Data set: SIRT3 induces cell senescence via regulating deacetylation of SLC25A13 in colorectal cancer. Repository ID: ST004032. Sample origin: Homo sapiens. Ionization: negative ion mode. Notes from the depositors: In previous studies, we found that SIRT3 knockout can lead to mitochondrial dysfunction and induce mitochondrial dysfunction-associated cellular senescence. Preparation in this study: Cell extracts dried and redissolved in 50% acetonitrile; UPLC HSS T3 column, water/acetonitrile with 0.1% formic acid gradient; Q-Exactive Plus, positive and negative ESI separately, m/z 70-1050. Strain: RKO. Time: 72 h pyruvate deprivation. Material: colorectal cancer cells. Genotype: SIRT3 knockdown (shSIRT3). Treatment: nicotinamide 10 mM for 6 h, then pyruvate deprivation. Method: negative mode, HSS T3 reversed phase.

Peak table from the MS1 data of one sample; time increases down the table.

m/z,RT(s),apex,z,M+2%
662.0997,116,1.8e5,-,-
90.9316,116,1.7e5,-,-
426.0207,117,2.0e6,-,-
391.0527,118,7.9e5,-,-
249.0539,118,3.2e5,-,-
228.0499,118,2.8e5,-,-
333.0566,118,2.4e5,-,-
156.0284,118,2.4e5,-,-
337.0531,118,1.9e5,-,-
422.9899,118,1.8e5,-,-
356.9912,118,1.8e5,-,-
129.0367,119,1.3e6,-,-
364.0335,119,4.4e5,-,-
166.0492,119,3.7e5,-,-
478.0880,119,2.4e5,-,-
483.5340,119,2.2e5,-,-
390.0265,119,1.7e5,-,-
101.0225,120,1.9e6,-,-
129.0174,120,1.2e6,-,-
427.9814,120,4.0e5,-,-
427.0240,120,3.2e5,-,-
289.0672,120,3.1e5,-,-
430.9395,120,2.9e5,-,-
492.0676,120,2.7e5,-,-
396.9734,120,2.3e5,-,-
432.9364,120,1.9e5,-,-
290.0980,120,1.9e5,-,-
613.1388,121,1.0e6,-,-
143.0441,121,4.7e5,-,-
995.1340,121,2.4e5,-,-
171.0757,121,2.0e5,-,-
426.9733,121,1.9e5,-,-
366.0299,121,1.7e5,-,-
76.5189,122,7.5e5,-,-
306.2451,122,6.5e5,-,-
305.8991,122,5.9e5,-,-
452.0002,122,2.4e5,-,-
448.0041,122,2.4e5,-,-
457.0996,122,2.1e5,-,-
399.9674,122,2.1e5,-,-
